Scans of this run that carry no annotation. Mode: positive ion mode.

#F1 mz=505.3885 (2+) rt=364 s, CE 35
173.4578 100
133.0851 94
362.2208 41
173.4666 37
221.1376 36
177.1114 29
591.3568 28
503.3036 25
496.8771 22
547.3309 21
635.3804 16
215.9896 16
362.7230 16
328.5154 15
717.2496 15
133.5446 14
952.8843 14
312.5031 14
283.4998 13
204.2297 13
202.6834 13
221.5593 12
191.2901 12
154.9915 12
160.9395 11
148.1607 11
117.0903 11
130.9199 10

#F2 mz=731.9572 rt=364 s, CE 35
89.0599 100
133.0862 81
87.0442 38
177.1127 37
117.0909 14
185.9858 13
97.1300 12
234.0312 11
594.4988 11
221.1376 11
541.3986 10
102.8806 10

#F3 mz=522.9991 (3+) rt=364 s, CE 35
133.0852 100
177.1114 82
173.4587 43
147.3613 36
147.3522 33
147.3430 31
199.1245 31
147.3801 24
1073.7189 24
848.3893 24
147.3716 23
561.0500 22
500.8528 21
453.2148 21
313.7558 21
759.1724 20
147.3340 20
315.1494 19
230.6624 19
208.4218 18
155.0980 18
183.2421 18
228.7622 18
266.9260 17
156.0518 17
131.0700 14

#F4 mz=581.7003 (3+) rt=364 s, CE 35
177.1112 100
537.5334 73
147.3565 66
221.1373 61
173.4595 57
147.3817 56
147.3742 52
282.2778 49
147.3479 47
147.3399 39
571.4766 36
881.2587 36
147.3647 36
788.2484 36
533.7314 34
857.6306 33
206.3671 32
171.7782 31
152.2410 31
156.6982 25
159.9424 25
176.5607 25

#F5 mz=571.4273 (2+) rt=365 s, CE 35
173.4588 100
133.0852 93
177.1112 32
221.1375 17
694.7321 15
229.6512 14
803.8561 14
284.0690 13
425.2594 12
1096.7518 12
162.6194 12
743.1831 12
243.1495 12
358.0303 12
635.3865 12
239.1377 11
282.9499 11
202.9726 11
161.1158 11
365.5699 10
303.6394 10
165.2247 10
128.6597 10
117.0905 10
160.2891 9
113.7591 7

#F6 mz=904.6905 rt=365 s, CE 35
133.0854 100
765.8324 44
609.0223 41
470.1996 40
477.4120 39
236.1502 37
395.1295 36
366.7249 35
234.1682 34
178.9769 29
114.1235 24
106.9016 24
99.8984 21

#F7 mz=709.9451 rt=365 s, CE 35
89.0599 100
133.0863 73
177.1127 38
87.0440 21
221.1382 18
664.4573 13
495.8127 11
486.9331 10
224.9745 10
120.1194 10
113.0945 9
103.0162 9
99.9938 8

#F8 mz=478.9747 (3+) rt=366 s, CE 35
173.4567 100
173.4663 64
133.0851 58
177.1115 48
1332.6130 23
865.1266 23
459.2829 21
750.4484 21
494.8677 20
276.3276 19
367.3591 18
199.4394 18
195.3975 18
282.3397 17
221.1380 17
227.2650 17
240.0573 16
141.6746 14
153.7009 13

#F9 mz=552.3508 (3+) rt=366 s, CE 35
173.4604 100
535.4549 41
221.1373 39
177.1113 28
1207.7742 11
1606.1940 11
199.1242 10
331.2837 9
185.1218 9
257.8691 9
646.0345 9
298.0985 9
153.2015 9
192.3024 9
164.6663 8
173.6404 8
171.7809 8
171.3165 8
149.4232 7

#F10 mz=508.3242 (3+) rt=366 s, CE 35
173.4588 100
133.0853 79
491.4295 44
177.1115 41
221.1377 25
239.1478 13
472.8111 13
199.1241 12
264.6208 12
1060.8224 12
677.8852 11
693.2679 10
665.7632 10
1023.8743 10
755.3827 10
360.5361 10
245.4268 10
239.3031 9
222.2016 9
181.9923 8
158.2533 8
222.0789 8
166.1073 8
161.8234 7
137.4364 7
140.6409 7

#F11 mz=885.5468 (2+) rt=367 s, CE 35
173.4612 100
977.1437 8
656.8340 8
1271.4921 8
643.3845 7
217.5473 7
248.1907 7
245.4410 7
229.8441 7
1022.6406 6
288.4394 6
419.7923 6
206.0786 6
230.2233 6
214.4634 6
208.1349 6
200.7858 5
194.4098 5
147.6362 5

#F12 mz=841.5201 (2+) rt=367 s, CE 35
173.4615 100
147.3644 81
177.1115 80
147.3733 74
147.3560 61
483.8691 59
224.1321 56
221.1372 53
557.1752 50
276.6313 48
502.9852 48
257.7795 47
203.1593 47
147.3465 46
502.1554 45
147.3375 44
167.9342 42
147.3816 36

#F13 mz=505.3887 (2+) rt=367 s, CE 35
173.4607 100
133.0852 59
177.1113 48
362.2209 33
221.1369 24
503.3044 20
547.3315 19
528.5090 14
392.1419 14
932.8837 13
610.3955 12
208.2908 10
185.4329 10
144.6233 10
195.3924 9
179.2520 9
126.2962 8
101.3461 8
115.5326 8
105.6469 7
107.1366 6
107.2177 6

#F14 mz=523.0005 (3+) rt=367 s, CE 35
173.4586 100
133.0853 93
177.1113 69
221.1377 47
199.1245 27
1202.3062 17
399.5166 15
235.5227 14
552.6636 14
1001.0956 14
482.9215 14
344.2476 14
200.1926 13
352.7406 13
476.8869 12
209.8108 12
131.6180 10
149.6372 10

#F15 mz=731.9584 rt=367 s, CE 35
89.0599 100
133.0863 77
87.0442 29
177.1124 28
199.1260 11
465.6620 11
182.1625 11
269.2995 11
101.0294 10
391.9262 10
519.9893 9
107.1273 9
695.5801 9
323.0602 9
213.0008 9
443.2586 9

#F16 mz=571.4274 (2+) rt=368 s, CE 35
133.0852 100
173.4566 79
173.4663 60
177.1116 39
221.1375 35
949.7153 20
221.6393 20
724.4432 19
178.1153 19
785.4959 18
341.3417 18
117.0904 17
837.1254 17
239.1488 17
444.7448 17
131.0698 17
203.1050 17
155.0984 16
512.9755 16
1011.3641 16
1056.0178 16
354.8268 15
468.9250 15
383.7961 15
389.2625 14
339.9078 14
296.2828 13
152.1445 12

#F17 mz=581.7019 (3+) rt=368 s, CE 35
177.1113 100
173.4579 87
282.2783 54
221.1381 46
537.5345 40
1381.0829 34
676.3972 33
833.4438 33
798.7260 32
1273.8412 32
550.1973 31
501.0102 31
306.6186 30
535.6628 30
436.6266 29
781.2627 29
281.2925 29
173.2090 28
413.7722 28
776.1757 28
230.5013 27
237.7743 27
249.8407 25
213.5909 25
144.6899 22
151.3837 22

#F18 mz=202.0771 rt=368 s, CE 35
202.0769 100
76.0234 3
100.8595 3
172.8955 3
121.9159 3
138.1190 3
73.1012 3
58.0116 3

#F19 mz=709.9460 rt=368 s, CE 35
89.0599 100
133.0863 52
87.0442 24
177.1127 23
221.1389 16
664.4611 15
131.0707 10
496.2723 8
552.3304 7
275.8009 7
518.8151 7
549.5586 7
520.5888 6
193.2350 6
206.1550 6
220.1232 6
211.9565 6

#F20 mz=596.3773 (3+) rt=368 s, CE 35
173.4602 100
579.4821 43
177.1117 21
199.1245 10
1136.3857 10
175.0954 9
243.1505 9
938.8616 9
1249.3774 9
188.7525 9
221.7592 9
221.1371 9
910.6364 9
385.7502 9
223.1173 8
210.8642 8
184.0382 7
167.9414 7

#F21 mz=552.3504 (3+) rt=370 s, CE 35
173.4574 100
177.1114 62
535.4562 48
173.4668 43
221.1373 35
199.1239 17
283.1734 17
455.7282 15
488.8156 15
406.3362 14
543.4150 14
1552.1381 13
324.2784 13
200.1569 12
149.6337 11
144.0193 11
180.3342 10
173.9637 10

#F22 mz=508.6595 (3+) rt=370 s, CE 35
133.0852 100
173.4572 91
491.4290 49
177.1112 41
221.1373 37
173.4666 33
199.1243 21
452.6241 18
1130.9965 18
693.7209 17
539.2747 16
492.2510 16
383.5826 15
311.0251 15
482.6453 14
425.2039 14
343.2760 14
186.2438 13
129.0871 13
154.7268 12
175.9476 12
137.2741 12
167.7800 11

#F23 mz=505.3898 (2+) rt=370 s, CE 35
173.4599 100
133.0852 49
177.1114 21
362.2220 20
221.1375 16
547.3298 14
199.1245 12
318.6971 9
370.7344 8
417.5286 8
102.0671 8
282.6278 7
467.6917 7
185.3542 7
253.9093 7
146.7029 6
154.0542 6
142.8869 6
116.2695 6
154.9959 5
117.0905 5
123.8937 5
113.5078 5
113.3423 5
102.8428 4
107.2529 4
104.0146 4
99.8192 4

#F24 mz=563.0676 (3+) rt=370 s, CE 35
547.3306 100
177.1113 66
173.4603 48
147.3632 45
147.3539 42
221.1373 39
147.3719 29
1239.6630 28
147.3454 27
265.1621 26
975.8145 24
778.8178 24
1277.7802 24
1504.2037 24
724.0070 23
147.3275 22
147.3898 22
147.3368 21
342.4448 20
153.5383 19
161.0023 19
248.9803 19
144.4868 17
151.0314 17
166.9931 17
147.3829 16
143.1578 15
147.3791 15

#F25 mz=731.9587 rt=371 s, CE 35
89.0599 100
133.0863 76
177.1126 31
87.0443 30
221.1389 13
117.0912 8
177.1049 8
211.2345 7
333.2875 7
157.9818 7
546.5946 7
467.8581 7
486.5038 7
335.1303 7
134.8772 7
275.1819 7
278.8377 6

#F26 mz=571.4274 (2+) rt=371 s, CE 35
133.0853 100
177.1112 46
221.1378 36
147.3601 26
428.7628 25
173.4584 23
563.4136 21
134.0882 21
147.3798 17
147.3704 16
147.3422 16
147.3512 16
243.1503 16
1133.5680 15
221.6387 14
307.3169 13
316.8694 13
196.0473 12
136.9852 11
227.9012 11
179.1158 11
188.9342 11
128.9887 11
190.2206 11
210.6507 10
153.9996 10
147.3890 9
148.3174 9

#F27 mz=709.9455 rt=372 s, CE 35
89.0598 100
133.0862 79
177.1128 30
87.0443 28
496.2708 14
199.1258 11
664.4570 11
495.2648 9
548.0611 9
608.3937 9
519.2223 9
221.1387 9
504.0688 8
375.9521 8
459.7793 7
86.0054 7
156.9755 7
240.8925 7
269.1760 7

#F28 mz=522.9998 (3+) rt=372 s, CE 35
173.4614 100
133.0852 80
177.1112 40
221.1375 39
199.1247 20
243.1496 15
155.0983 14
229.6509 13
880.5847 12
1000.8455 12
1406.5110 12
1160.2108 11
199.6275 11
1344.4712 11
604.4113 11
742.5315 10
487.8266 10
186.3607 9
232.5760 9
187.1651 9
169.5437 9
143.0402 8
133.5651 7

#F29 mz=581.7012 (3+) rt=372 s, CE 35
177.1115 100
537.5325 76
199.1244 76
147.3585 67
221.1377 64
173.4624 61
147.3673 53
282.2774 53
147.3495 48
147.3760 44
1453.8556 33
299.5932 32
205.0582 31
398.6270 30
147.3319 29
187.0295 29
147.3840 28
147.3404 27
224.5620 27
143.8531 26
173.4549 26

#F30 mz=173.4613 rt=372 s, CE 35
142.9330 100
87.0883 96
74.8745 95
104.8695 90

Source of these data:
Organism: Homo sapiens
Instrument: Obitrap ID-X Tribrid
Study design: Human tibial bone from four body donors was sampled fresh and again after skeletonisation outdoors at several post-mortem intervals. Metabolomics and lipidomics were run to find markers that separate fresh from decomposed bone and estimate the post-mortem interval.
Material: tibial bone
Decomposition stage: Skeletonised
Clinical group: deceased body donor
Time: 219 days post-mortem
Method: HILIC, positive ESI, metabolomics
Project: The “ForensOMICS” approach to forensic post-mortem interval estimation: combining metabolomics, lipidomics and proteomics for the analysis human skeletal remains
